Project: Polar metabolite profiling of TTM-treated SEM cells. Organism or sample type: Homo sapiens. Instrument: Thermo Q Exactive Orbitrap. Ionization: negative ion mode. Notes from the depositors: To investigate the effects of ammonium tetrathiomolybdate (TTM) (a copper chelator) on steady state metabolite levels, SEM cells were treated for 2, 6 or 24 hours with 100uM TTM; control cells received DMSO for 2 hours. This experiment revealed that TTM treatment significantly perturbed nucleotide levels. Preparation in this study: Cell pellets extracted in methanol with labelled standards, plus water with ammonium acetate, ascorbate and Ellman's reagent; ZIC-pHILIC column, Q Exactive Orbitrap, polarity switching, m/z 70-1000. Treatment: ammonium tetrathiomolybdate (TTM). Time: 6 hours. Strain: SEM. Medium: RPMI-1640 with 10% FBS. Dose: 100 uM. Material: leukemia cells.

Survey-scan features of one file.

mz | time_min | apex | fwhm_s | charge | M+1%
109.040 | 13.95 | 4.9e5 | 7 | - | -
295.009 | 14.03 | 4.2e5 | 19 | - | -
273.025 | 14.05 | 1.9e6 | 49 | - | -
240.998 | 14.05 | 1.5e6 | 21 | 1 | 9
247.009 | 14.05 | 8.6e5 | 18 | - | -
293.014 | 14.05 | 3.2e5 | 64 | - | -
522.072 | 14.05 | 2.4e5 | 18 | - | -
259.009 | 14.07 | 1.3e6 | 20 | 1 | 13
401.036 | 14.07 | 5.2e5 | 53 | - | -
258.920 | 14.09 | 4.6e5 | 290 | - | -
304.031 | 14.11 | 4.4e5 | 20 | - | -
298.020 | 14.13 | 4.0e5 | 20 | - | -
227.019 | 14.15 | 9.6e5 | 44 | 1 | 10
212.020 | 14.15 | 7.8e5 | 17 | - | -
329.051 | 14.15 | 7.5e5 | 31 | 1 | 15
217.035 | 14.25 | 2.1e6 | 5 | - | -
210.972 | 14.25 | 2.1e6 | 5 | - | -
288.949 | 14.25 | 1.9e6 | 5 | - | -
289.020 | 14.25 | 1.8e6 | 47 | - | -
116.983 | 14.25 | 1.1e6 | 5 | - | -
317.015 | 14.25 | 7.4e5 | 27 | - | -
347.025 | 14.25 | 6.6e5 | 115 | - | -
221.030 | 14.25 | 5.5e5 | 5 | - | -
387.020 | 14.25 | 5.2e5 | 18 | - | -
287.953 | 14.25 | 4.6e5 | 5 | - | -
209.975 | 14.25 | 4.4e5 | 5 | - | -
247.045 | 14.25 | 4.3e5 | 5 | - | -
204.999 | 14.25 | 2.5e5 | 17 | - | -
279.015 | 14.25 | 2.5e5 | 6 | - | -
302.015 | 14.41 | 1.8e6 | 14 | 1 | 11
183.112 | 14.41 | 1.3e6 | 25 | - | -
251.015 | 14.41 | 7.7e5 | 92 | - | -
112.937 | 14.41 | 5.7e5 | 40 | - | -
213.999 | 14.41 | 4.1e5 | 15 | - | -
329.015 | 14.41 | 3.1e5 | 110 | - | -
170.009 | 14.41 | 2.7e5 | 24 | - | -
196.976 | 14.43 | 1.5e6 | 14 | - | -
131.082 | 14.43 | 8.3e5 | 26 | - | -
195.086 | 14.45 | 5.7e5 | 25 | - | -
116.928 | 14.54 | 3.3e6 | 77 | - | -
273.882 | 14.54 | 4.1e5 | 66 | - | -
217.035 | 14.58 | 2.2e6 | 5 | - | -
210.972 | 14.58 | 1.8e6 | 5 | - | -
288.949 | 14.58 | 1.6e6 | 5 | - | -
275.004 | 14.58 | 1.2e6 | 17 | 1 | 11
116.983 | 14.58 | 7.0e5 | 5 | - | -
337.041 | 14.58 | 6.2e5 | 5 | - | -
307.030 | 14.58 | 6.0e5 | 5 | - | -
231.014 | 14.58 | 5.1e5 | 15 | - | -
221.030 | 14.58 | 5.0e5 | 14 | - | -
305.015 | 14.58 | 4.7e5 | 82 | - | -
209.976 | 14.58 | 4.6e5 | 5 | - | -
287.953 | 14.58 | 4.0e5 | 5 | - | -
270.939 | 14.58 | 3.9e5 | 6 | - | -
247.045 | 14.58 | 3.8e5 | 9 | - | -
293.051 | 14.58 | 3.7e5 | 6 | - | -
375.020 | 14.58 | 2.8e5 | 31 | - | -
381.047 | 14.58 | 2.6e5 | 7 | - | -
143.915 | 14.58 | 2.3e5 | 19 | - | -
195.905 | 14.62 | 1.2e6 | 64 | - | -
192.911 | 14.62 | 4.4e5 | 59 | - | -
117.928 | 14.62 | 3.7e5 | 75 | - | -
196.903 | 14.62 | 2.9e5 | 72 | - | -
106.041 | 14.64 | 5.8e5 | 6 | - | -
217.035 | 14.66 | 1.3e6 | 5 | - | -
389.036 | 14.68 | 7.1e5 | 59 | 1 | 18
149.009 | 14.68 | 3.4e5 | 20 | - | -
258.025 | 14.68 | 2.8e5 | 19 | - | -
209.009 | 14.78 | 1.3e6 | 25 | - | -
325.020 | 14.78 | 7.6e5 | 21 | 1 | 12
350.860 | 14.78 | 2.9e5 | 76 | 1 | 38
225.999 | 14.82 | 1.1e6 | 32 | 1 | 10
272.883 | 14.84 | 1.9e6 | 76 | - | -
127.999 | 14.86 | 3.8e5 | 221 | - | -
252.998 | 14.92 | 1.2e6 | 33 | 1 | 11
228.998 | 14.92 | 1.0e6 | 17 | 1 | 10
228.015 | 14.92 | 4.9e5 | 15 | - | -
221.009 | 14.92 | 2.8e5 | 19 | - | -
210.972 | 14.96 | 2.1e6 | 5 | - | -
288.949 | 14.96 | 2.0e6 | 6 | - | -
217.035 | 14.96 | 1.6e6 | 5 | - | -
249.025 | 14.96 | 5.4e5 | 11 | - | -
209.976 | 14.96 | 5.0e5 | 5 | - | -
287.953 | 14.96 | 4.8e5 | 6 | - | -
239.003 | 14.96 | 3.9e5 | 6 | - | -
270.938 | 14.96 | 3.9e5 | 8 | - | -
247.045 | 14.96 | 3.3e5 | 8 | - | -
337.040 | 14.96 | 3.1e5 | 6 | - | -
316.981 | 14.96 | 3.0e5 | 8 | - | -
366.927 | 14.96 | 2.3e5 | 11 | - | -
256.993 | 14.96 | 2.2e5 | 62 | - | -
187.024 | 14.98 | 7.4e5 | 18 | - | -
259.009 | 15.00 | 2.9e6 | 15 | 1 | 13
213.004 | 15.00 | 6.4e5 | 19 | - | -
294.179 | 15.00 | 2.8e5 | 329 | - | -
165.019 | 15.06 | 9.0e5 | 347 | - | -
335.025 | 15.08 | 1.0e6 | 17 | 1 | 12
137.024 | 15.08 | 5.4e5 | 26 | - | -
155.035 | 15.08 | 3.9e5 | 31 | - | -
241.994 | 15.14 | 4.0e5 | 13 | - | -
256.009 | 15.14 | 3.4e5 | 18 | - | -
364.991 | 15.16 | 2.5e6 | 5 | 1 | 16
210.972 | 15.16 | 2.1e6 | 5 | - | -
217.035 | 15.16 | 2.0e6 | 5 | - | -
133.014 | 15.16 | 1.6e6 | 5 | - | -
288.949 | 15.16 | 1.6e6 | 5 | - | -
116.983 | 15.16 | 6.2e5 | 5 | - | -
106.041 | 15.16 | 5.0e5 | 13 | - | -
209.976 | 15.16 | 5.0e5 | 6 | - | -
287.953 | 15.16 | 4.4e5 | 5 | - | -
247.045 | 15.16 | 4.3e5 | 6 | - | -
239.003 | 15.16 | 3.8e5 | 5 | - | -
316.981 | 15.16 | 3.2e5 | 5 | - | -
83.025 | 15.16 | 2.5e5 | 6 | - | -
364.991 | 15.24 | 2.3e6 | 5 | 1 | 14
210.972 | 15.24 | 2.0e6 | 4 | - | -
217.035 | 15.24 | 1.8e6 | 4 | - | -
288.949 | 15.24 | 1.8e6 | 5 | - | -
275.004 | 15.24 | 1.5e6 | 14 | 1 | 7
133.014 | 15.24 | 1.4e6 | 5 | - | -
116.983 | 15.24 | 4.7e5 | 5 | - | -
209.976 | 15.24 | 4.7e5 | 4 | - | -
287.953 | 15.24 | 4.4e5 | 5 | - | -
231.014 | 15.24 | 3.9e5 | 6 | - | -
293.051 | 15.24 | 3.6e5 | 5 | - | -
270.939 | 15.24 | 3.6e5 | 5 | - | -
316.981 | 15.24 | 3.3e5 | 5 | - | -
247.045 | 15.24 | 3.3e5 | 5 | - | -
239.003 | 15.24 | 3.0e5 | 5 | - | -
157.014 | 15.24 | 2.9e5 | 6 | - | -
275.040 | 15.24 | 2.3e5 | 6 | - | -
410.960 | 15.35 | 3.2e6 | 24 | - | -
412.954 | 15.35 | 2.8e5 | 24 | - | -
312.036 | 15.35 | 2.3e5 | 25 | - | -
210.972 | 15.37 | 2.1e6 | 5 | - | -
217.035 | 15.37 | 1.9e6 | 5 | - | -
255.014 | 15.37 | 6.0e5 | 93 | - | -
209.976 | 15.37 | 5.7e5 | 6 | - | -
247.046 | 15.37 | 4.3e5 | 5 | - | -
213.981 | 15.43 | 1.0e6 | 38 | - | -
411.963 | 15.43 | 4.6e5 | 24 | - | -
210.972 | 15.47 | 2.5e6 | 4 | - | -
217.035 | 15.47 | 2.4e6 | 4 | - | -
288.949 | 15.47 | 2.4e6 | 5 | - | -
133.014 | 15.47 | 1.7e6 | 5 | - | -
335.016 | 15.47 | 7.8e5 | 4 | - | -
287.953 | 15.47 | 6.4e5 | 5 | - | -
209.975 | 15.47 | 6.2e5 | 7 | - | -
239.003 | 15.47 | 5.2e5 | 5 | - | -
247.045 | 15.47 | 5.1e5 | 5 | - | -
293.051 | 15.47 | 5.1e5 | 5 | - | -
270.938 | 15.47 | 5.0e5 | 5 | - | -
116.983 | 15.47 | 4.7e5 | 6 | - | -
316.981 | 15.47 | 4.2e5 | 5 | - | -
201.004 | 15.47 | 3.6e5 | 4 | - | -
273.025 | 15.47 | 3.3e5 | 5 | - | -
175.024 | 15.47 | 3.2e5 | 7 | - | -
366.927 | 15.47 | 3.1e5 | 5 | - | -
275.040 | 15.47 | 3.1e5 | 5 | - | -
319.030 | 15.47 | 3.0e5 | 4 | - | -
249.025 | 15.47 | 3.0e5 | 5 | - | -
334.991 | 15.47 | 2.9e5 | 5 | - | -
263.040 | 15.47 | 2.6e5 | 6 | - | -
305.051 | 15.47 | 2.5e5 | 5 | - | -
205.035 | 15.47 | 2.2e5 | 5 | - | -
106.041 | 15.53 | 8.1e5 | 7 | - | -
109.040 | 15.53 | 4.5e5 | 5 | - | -
298.913 | 15.53 | 2.3e5 | 41 | - | -
444.947 | 15.59 | 4.0e5 | 25 | 1 | 15
215.019 | 15.61 | 4.2e5 | 17 | - | -
366.927 | 15.61 | 3.3e5 | 20 | - | -
219.031 | 15.63 | 1.1e6 | 6 | - | -
248.045 | 15.63 | 1.0e6 | 6 | - | -
171.030 | 15.63 | 3.4e5 | 18 | - | -
366.986 | 15.63 | 3.3e5 | 6 | - | -
287.004 | 15.65 | 1.7e6 | 21 | 1 | 13
243.014 | 15.65 | 2.3e5 | 30 | - | -
109.040 | 15.69 | 4.1e5 | 5 | - | -
231.014 | 15.73 | 4.4e5 | 7 | - | -
334.991 | 15.73 | 2.6e5 | 18 | - | -
191.019 | 15.75 | 3.7e6 | 13 | 1 | 7
210.972 | 15.75 | 2.7e6 | 13 | - | -
288.949 | 15.75 | 2.6e6 | 18 | - | -
217.035 | 15.75 | 2.4e6 | 7 | - | -
133.014 | 15.75 | 1.9e6 | 7 | - | -
278.056 | 15.75 | 1.8e6 | 8 | - | -
309.063 | 15.75 | 1.4e6 | 8 | - | -
335.016 | 15.75 | 1.3e6 | 6 | - | -
313.020 | 15.75 | 9.6e5 | 18 | 1 | 12
221.030 | 15.75 | 7.2e5 | 8 | - | -
287.953 | 15.75 | 6.4e5 | 18 | - | -
209.976 | 15.75 | 6.2e5 | 14 | - | -
307.030 | 15.75 | 6.0e5 | 7 | - | -
239.003 | 15.75 | 5.8e5 | 12 | - | -
337.041 | 15.75 | 5.4e5 | 8 | - | -
293.051 | 15.75 | 5.3e5 | 7 | - | -
270.938 | 15.75 | 5.1e5 | 13 | - | -
316.980 | 15.75 | 4.6e5 | 12 | - | -
85.999 | 15.75 | 4.6e5 | 176 | - | -
219.014 | 15.75 | 4.6e5 | 8 | - | -
247.045 | 15.75 | 4.5e5 | 7 | - | -
317.895 | 15.75 | 4.4e5 | 14 | - | -
201.004 | 15.75 | 4.0e5 | 10 | - | -
157.014 | 15.75 | 3.9e5 | 6 | - | -
175.024 | 15.75 | 3.9e5 | 7 | - | -
275.040 | 15.75 | 3.9e5 | 8 | - | -
277.037 | 15.75 | 3.7e5 | 14 | - | -
273.025 | 15.75 | 3.1e5 | 8 | - | -
319.030 | 15.75 | 3.1e5 | 10 | - | -
277.019 | 15.75 | 3.1e5 | 12 | - | -
305.051 | 15.75 | 2.9e5 | 14 | - | -
261.025 | 15.75 | 2.9e5 | 7 | - | -
289.948 | 15.75 | 2.8e5 | 18 | - | -
303.035 | 15.75 | 2.7e5 | 8 | - | -
233.030 | 15.75 | 2.5e5 | 6 | - | -
149.009 | 15.75 | 2.5e5 | 7 | - | -
187.025 | 15.75 | 2.4e5 | 13 | - | -
262.953 | 15.75 | 2.3e5 | 13 | - | -
242.978 | 15.77 | 8.5e5 | 15 | 1 | 10
198.954 | 15.77 | 5.1e5 | 352 | - | -
357.010 | 15.85 | 2.9e5 | 25 | - | -
364.991 | 15.99 | 2.5e6 | 6 | 1 | 15
288.949 | 15.99 | 2.3e6 | 7 | - | -
249.042 | 15.99 | 2.2e6 | 5 | - | -
214.983 | 15.99 | 2.1e6 | 15 | 1 | 8
210.972 | 15.99 | 1.9e6 | 6 | - | -
217.035 | 15.99 | 1.3e6 | 6 | - | -
335.016 | 15.99 | 8.7e5 | 5 | - | -
287.953 | 15.99 | 5.3e5 | 7 | - | -
106.041 | 15.99 | 4.7e5 | 6 | - | -
209.976 | 15.99 | 4.6e5 | 7 | - | -
270.938 | 15.99 | 3.4e5 | 7 | - | -
201.004 | 15.99 | 2.7e5 | 6 | - | -
262.953 | 15.99 | 2.4e5 | 7 | - | -
389.036 | 16.01 | 5.9e5 | 15 | - | -
313.930 | 16.05 | 9.7e5 | 73 | - | -
192.911 | 16.05 | 3.0e5 | 49 | - | -
336.898 | 16.07 | 2.9e5 | 190 | - | -
249.042 | 16.11 | 3.6e6 | 5 | - | -
288.949 | 16.11 | 2.4e6 | 12 | - | -
335.016 | 16.11 | 2.0e6 | 5 | 1 | 14
210.972 | 16.11 | 2.0e6 | 5 | - | -
217.035 | 16.11 | 1.8e6 | 5 | - | -
309.063 | 16.11 | 1.4e6 | 5 | - | -
133.014 | 16.11 | 1.4e6 | 12 | - | -
278.056 | 16.11 | 1.3e6 | 5 | - | -
219.031 | 16.11 | 8.4e5 | 6 | - | -
248.045 | 16.11 | 7.9e5 | 6 | - | -
287.953 | 16.11 | 7.0e5 | 5 | - | -
221.030 | 16.11 | 5.6e5 | 6 | - | -
209.976 | 16.11 | 5.5e5 | 5 | - | -
270.938 | 16.11 | 4.4e5 | 5 | - | -
293.051 | 16.11 | 4.1e5 | 5 | - | -
231.014 | 16.11 | 3.8e5 | 8 | - | -
366.927 | 16.11 | 3.8e5 | 5 | - | -
201.004 | 16.11 | 3.7e5 | 7 | - | -
245.030 | 16.11 | 3.2e5 | 7 | - | -
273.025 | 16.11 | 3.2e5 | 5 | - | -
319.030 | 16.11 | 2.9e5 | 6 | - | -
289.948 | 16.11 | 2.5e5 | 12 | - | -
305.051 | 16.11 | 2.3e5 | 12 | - | -
261.025 | 16.11 | 2.2e5 | 6 | - | -
268.993 | 16.13 | 1.3e6 | 53 | - | -
170.997 | 16.13 | 3.0e5 | 80 | - | -
106.041 | 16.17 | 5.6e5 | 7 | - | -
359.025 | 16.23 | 6.0e5 | 18 | - | -
334.991 | 16.23 | 3.7e5 | 12 | - | -
406.902 | 16.27 | 6.2e5 | 65 | - | -
231.974 | 16.33 | 3.4e5 | 17 | - | -
350.860 | 16.33 | 3.1e5 | 50 | - | -
240.999 | 16.35 | 7.6e5 | 18 | 1 | 11
235.953 | 16.37 | 1.0e6 | 83 | - | -
106.041 | 16.37 | 5.7e5 | 5 | - | -
279.052 | 16.56 | 3.7e6 | 5 | - | -
88.988 | 16.56 | 3.6e6 | 10 | - | -
249.042 | 16.56 | 2.1e6 | 5 | - | -
335.016 | 16.56 | 2.1e6 | 5 | - | -
210.972 | 16.56 | 1.9e6 | 7 | - | -
217.035 | 16.56 | 1.6e6 | 5 | - | -
133.014 | 16.56 | 1.5e6 | 8 | - | -
309.063 | 16.56 | 1.1e6 | 5 | - | -
268.009 | 16.56 | 1.0e6 | 19 | - | -
278.056 | 16.56 | 9.1e5 | 5 | - | -
219.031 | 16.56 | 5.5e5 | 10 | - | -
287.953 | 16.56 | 5.4e5 | 7 | - | -
209.976 | 16.56 | 4.8e5 | 7 | - | -
248.045 | 16.56 | 4.1e5 | 8 | - | -
247.045 | 16.56 | 4.0e5 | 5 | - | -
270.938 | 16.56 | 3.9e5 | 7 | - | -
221.030 | 16.56 | 3.3e5 | 5 | - | -
157.014 | 16.56 | 2.6e5 | 8 | - | -
307.030 | 16.56 | 2.4e5 | 6 | - | -
319.030 | 16.56 | 2.3e5 | 5 | - | -
233.010 | 16.58 | 4.5e5 | 6 | - | -
274.000 | 16.58 | 3.5e5 | 5 | - | -
167.004 | 16.58 | 3.1e5 | 5 | - | -
317.895 | 16.58 | 2.7e5 | 8 | - | -
106.041 | 16.60 | 7.2e5 | 4 | - | -
109.040 | 16.60 | 3.8e5 | 6 | - | -
83.025 | 16.60 | 2.4e5 | 6 | - | -
278.056 | 16.72 | 3.4e6 | 5 | - | -
308.067 | 16.72 | 1.7e6 | 5 | - | -
293.051 | 16.72 | 1.2e6 | 11 | - | -
233.010 | 16.72 | 8.8e5 | 6 | - | -
339.074 | 16.72 | 7.1e5 | 6 | - | -
132.868 | 16.72 | 6.4e5 | 5 | - | -
239.003 | 16.72 | 6.0e5 | 16 | - | -
316.980 | 16.72 | 5.1e5 | 14 | - | -
231.050 | 16.72 | 4.5e5 | 11 | - | -
201.040 | 16.72 | 4.0e5 | 12 | - | -
146.046 | 16.72 | 3.8e5 | 13 | - | -
187.025 | 16.72 | 3.8e5 | 11 | - | -
157.014 | 16.72 | 3.7e5 | 4 | - | -
215.019 | 16.72 | 3.7e5 | 5 | - | -
221.030 | 16.72 | 3.6e5 | 8 | - | -
297.882 | 16.72 | 3.4e5 | 6 | - | -
201.004 | 16.72 | 3.4e5 | 5 | - | -
275.040 | 16.72 | 3.3e5 | 11 | - | -
174.040 | 16.72 | 3.2e5 | 25 | - | -
171.030 | 16.72 | 2.6e5 | 16 | - | -
274.056 | 16.72 | 2.5e5 | 29 | - | -
173.009 | 16.72 | 2.5e5 | 14 | - | -
261.061 | 16.72 | 2.3e5 | 11 | - | -
109.040 | 16.76 | 3.8e5 | 11 | - | -
106.041 | 16.80 | 6.2e5 | 14 | - | -
208.934 | 16.80 | 2.9e5 | 110 | - | -
269.013 | 16.82 | 2.8e5 | 11 | - | -
201.051 | 16.82 | 2.5e5 | 20 | - | -
335.016 | 16.84 | 3.6e6 | 12 | - | -
257.981 | 16.84 | 2.4e6 | 5 | - | -
248.045 | 16.84 | 1.2e6 | 5 | - | -
166.054 | 16.84 | 1.2e6 | 311 | - | -
321.000 | 16.84 | 1.0e6 | 12 | - | -
426.937 | 16.84 | 7.8e5 | 14 | - | -
219.031 | 16.84 | 7.8e5 | 7 | - | -
259.984 | 16.84 | 7.6e5 | 5 | - | -
123.902 | 16.84 | 6.3e5 | 38 | - | -
313.022 | 16.84 | 5.5e5 | 5 | - | -
152.988 | 16.84 | 5.3e5 | 12 | - | -
502.022 | 16.84 | 5.1e5 | 7 | - | -
165.996 | 16.84 | 4.7e5 | 5 | - | -
120.999 | 16.84 | 4.6e5 | 13 | - | -
295.885 | 16.84 | 4.5e5 | 6 | - | -
138.985 | 16.84 | 4.4e5 | 6 | - | -
271.057 | 16.84 | 4.3e5 | 17 | - | -
276.987 | 16.84 | 4.2e5 | 11 | - | -
175.024 | 16.84 | 3.8e5 | 16 | - | -
333.018 | 16.84 | 3.1e5 | 11 | - | -
392.985 | 16.84 | 2.7e5 | 19 | - | -
305.051 | 16.84 | 2.6e5 | 12 | - | -
263.040 | 16.84 | 2.5e5 | 17 | - | -
260.992 | 16.84 | 2.3e5 | 13 | - | -
416.946 | 16.84 | 2.2e5 | 8 | - | -
292.891 | 16.88 | 2.4e5 | 8 | - | -
209.976 | 16.94 | 2.8e5 | 12 | - | -
210.972 | 16.98 | 1.2e6 | 8 | - | -
309.063 | 17.00 | 3.2e6 | 7 | 1 | 10
249.042 | 17.00 | 2.6e6 | 5 | 1 | 7
278.056 | 17.00 | 1.9e6 | 5 | - | -
133.014 | 17.00 | 1.4e6 | 12 | - | -
257.981 | 17.00 | 1.1e6 | 5 | 1 | 13
167.004 | 17.00 | 1.0e6 | 7 | - | -
274.000 | 17.00 | 9.5e5 | 7 | 1 | 14
308.067 | 17.00 | 8.1e5 | 7 | - | -
132.868 | 17.00 | 6.6e5 | 5 | - | -
248.045 | 17.00 | 5.6e5 | 7 | - | -
233.010 | 17.00 | 4.7e5 | 5 | - | -
146.046 | 17.00 | 3.4e5 | 12 | - | -
165.996 | 17.00 | 3.4e5 | 11 | - | -
230.010 | 17.00 | 3.4e5 | 7 | - | -
187.025 | 17.00 | 2.8e5 | 13 | - | -
330.040 | 17.00 | 2.6e5 | 11 | - | -
215.019 | 17.00 | 2.4e5 | 12 | - | -
123.015 | 17.00 | 2.3e5 | 7 | - | -
217.035 | 17.06 | 1.4e6 | 12 | - | -
293.051 | 17.06 | 9.0e5 | 12 | - | -
321.001 | 17.06 | 8.9e5 | 12 | - | -
239.003 | 17.06 | 5.7e5 | 12 | - | -
316.980 | 17.06 | 5.4e5 | 5 | - | -
201.040 | 17.06 | 4.2e5 | 12 | - | -
120.999 | 17.06 | 3.6e5 | 11 | - | -
247.045 | 17.06 | 3.6e5 | 12 | - | -
137.034 | 17.06 | 3.2e5 | 22 | - | -
386.972 | 17.06 | 3.2e5 | 18 | - | -
346.991 | 17.06 | 2.5e5 | 20 | - | -
279.052 | 17.14 | 2.3e6 | 5 | - | -
249.042 | 17.14 | 1.1e6 | 5 | - | -
278.056 | 17.14 | 6.3e5 | 10 | - | -
274.000 | 17.14 | 4.6e5 | 10 | - | -
309.063 | 17.16 | 9.8e5 | 10 | - | -
281.150 | 17.18 | 2.6e5 | 279 | - | -
293.175 | 17.24 | 1.4e6 | 366 | - | -
279.052 | 17.26 | 2.6e6 | 6 | - | -
106.041 | 17.40 | 2.6e5 | 4 | - | -
232.924 | 17.42 | 1.3e6 | 79 | - | -
251.015 | 17.42 | 7.9e5 | 73 | 1 | 8
239.140 | 17.42 | 3.5e5 | 267 | 1 | 16
165.092 | 17.44 | 2.3e5 | 279 | - | -
192.911 | 17.44 | 2.2e5 | 58 | - | -
154.947 | 17.46 | 2.1e6 | 79 | - | -
